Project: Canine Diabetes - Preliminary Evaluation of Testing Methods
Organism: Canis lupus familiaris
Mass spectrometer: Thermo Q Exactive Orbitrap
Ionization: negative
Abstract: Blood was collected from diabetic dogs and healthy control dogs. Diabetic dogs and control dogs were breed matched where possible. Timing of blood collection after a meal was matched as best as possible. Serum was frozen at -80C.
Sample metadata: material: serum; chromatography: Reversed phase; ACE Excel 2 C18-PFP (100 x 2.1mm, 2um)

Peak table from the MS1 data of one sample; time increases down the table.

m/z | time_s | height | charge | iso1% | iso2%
238.077 | 685 | 9.4e4 | - | - | -
349.102 | 685 | 2.1e5 | 1 | 22 | -
462.070 | 685 | 1.4e5 | - | - | -
394.082 | 685 | 5.8e5 | 1 | 20 | -
400.099 | 685 | 4.0e5 | 1 | 22 | -
221.082 | 685 | 3.7e5 | 1 | 16 | -
88.988 | 685 | 2.8e5 | - | - | -
377.140 | 685 | 2.7e5 | 1 | 24 | -
163.063 | 685 | 2.2e5 | - | - | -
410.054 | 685 | 2.0e5 | - | - | -
360.111 | 685 | 1.5e5 | - | - | -
130.041 | 685 | 2.4e5 | - | - | -
389.996 | 685 | 2.1e5 | - | - | -
224.062 | 685 | 2.0e5 | - | - | -
838.352 | 685 | 1.5e5 | 1 | 65 | -
619.224 | 685 | 1.5e5 | 1 | 35 | -
613.207 | 685 | 1.5e5 | 1 | 39 | -
152.046 | 685 | 1.1e5 | - | - | -
157.052 | 685 | 9.3e4 | - | - | -
401.183 | 685 | 8.0e4 | - | - | -
619.152 | 685 | 7.3e4 | - | - | -
91.055 | 686 | 4.8e5 | 1 | 6 | -
310.129 | 686 | 2.9e5 | 1 | 24 | -
145.052 | 686 | 2.7e5 | 1 | 8 | -
362.100 | 686 | 2.1e5 | - | - | -
131.036 | 686 | 1.8e5 | - | - | -
391.993 | 686 | 1.4e5 | - | - | -
832.332 | 686 | 1.2e5 | 1 | 55 | -
179.056 | 686 | 1.1e5 | - | - | -
118.041 | 686 | 1.0e5 | - | - | -
366.049 | 686 | 1.0e5 | - | - | -
162.839 | 686 | 4.2e5 | - | - | -
161.046 | 686 | 1.7e5 | - | - | -
190.324 | 686 | 1.0e5 | - | - | -
334.117 | 686 | 1.2e5 | - | - | -
877.361 | 686 | 8.4e4 | - | - | -
658.236 | 686 | 7.6e4 | - | - | -
315.181 | 686 | 2.1e5 | - | - | -
164.836 | 687 | 1.5e5 | - | - | -
652.219 | 687 | 7.1e4 | 1 | 28 | -
121.052 | 687 | 1.1e5 | - | - | -
157.052 | 687 | 9.7e4 | - | - | -
955.386 | 687 | 8.0e4 | 1 | 83 | -
339.112 | 687 | 6.1e5 | 1 | 22 | 35
142.066 | 687 | 5.3e5 | 1 | 10 | -
349.140 | 687 | 4.9e5 | 1 | 22 | -
186.056 | 687 | 4.5e5 | 1 | 11 | -
429.007 | 687 | 1.1e5 | - | - | -
433.093 | 688 | 4.5e5 | 1 | 20 | -
401.111 | 688 | 1.5e5 | - | - | -
449.065 | 688 | 1.5e5 | 1 | 26 | 42
130.066 | 688 | 1.2e5 | - | - | -
100.004 | 688 | 1.2e5 | - | - | -
501.081 | 688 | 1.1e5 | - | - | -
388.113 | 688 | 1.1e5 | 1 | 19 | -
697.246 | 688 | 8.9e4 | 1 | 26 | -
431.005 | 688 | 7.2e4 | - | - | -
361.094 | 688 | 5.9e5 | - | - | -
399.122 | 688 | 1.9e5 | 1 | 27 | -
255.160 | 688 | 1.7e5 | - | - | -
691.231 | 688 | 1.1e5 | 1 | 30 | -
439.110 | 688 | 3.6e5 | 1 | 22 | -
363.091 | 688 | 1.8e5 | - | - | -
172.868 | 688 | 7.9e4 | - | - | -
80.974 | 688 | 1.6e5 | - | - | -
148.052 | 688 | 1.3e5 | - | - | -
170.871 | 688 | 1.2e5 | - | - | -
82.971 | 688 | 7.8e4 | - | - | -
93.007 | 689 | 1.1e5 | - | - | -
119.947 | 689 | 1.6e5 | - | - | -
146.961 | 689 | 1.1e5 | - | - | -
175.959 | 690 | 1.1e5 | - | - | -
180.973 | 690 | 3.5e5 | - | - | -
146.939 | 690 | 4.7e5 | 1 | 2 | -
248.980 | 690 | 3.1e5 | 1 | 4 | -
294.986 | 690 | 1.4e5 | - | - | -
166.924 | 690 | 1.1e5 | - | - | -
243.160 | 691 | 4.1e5 | 1 | 15 | -
310.931 | 691 | 8.3e4 | - | - | -
164.927 | 692 | 3.4e5 | 1 | 3 | -
350.210 | 692 | 1.1e5 | 1 | 20 | -
197.963 | 692 | 1.0e5 | - | - | -
102.957 | 693 | 4.9e5 | - | - | -
242.943 | 693 | 3.6e5 | - | - | -
331.249 | 693 | 7.7e4 | 1 | 21 | -
375.194 | 694 | 1.3e5 | 1 | 23 | -
513.245 | 694 | 8.9e4 | 1 | 32 | -
178.949 | 694 | 8.0e4 | - | - | -
277.144 | 694 | 9.9e4 | 1 | 19 | -
201.150 | 694 | 7.3e4 | - | - | -
248.090 | 698 | 1.1e5 | 1 | 11 | -
255.160 | 698 | 1.1e5 | 1 | 15 | -
251.092 | 698 | 7.2e4 | - | - | -
365.210 | 699 | 1.4e5 | 1 | 26 | 38
331.239 | 699 | 1.1e5 | - | - | -
397.221 | 699 | 3.0e5 | 1 | 23 | 4
170.944 | 699 | 8.0e4 | - | - | -
253.144 | 700 | 1.5e5 | 1 | 16 | -
98.024 | 701 | 7.1e4 | - | - | -
331.250 | 702 | 1.1e5 | 1 | 25 | -
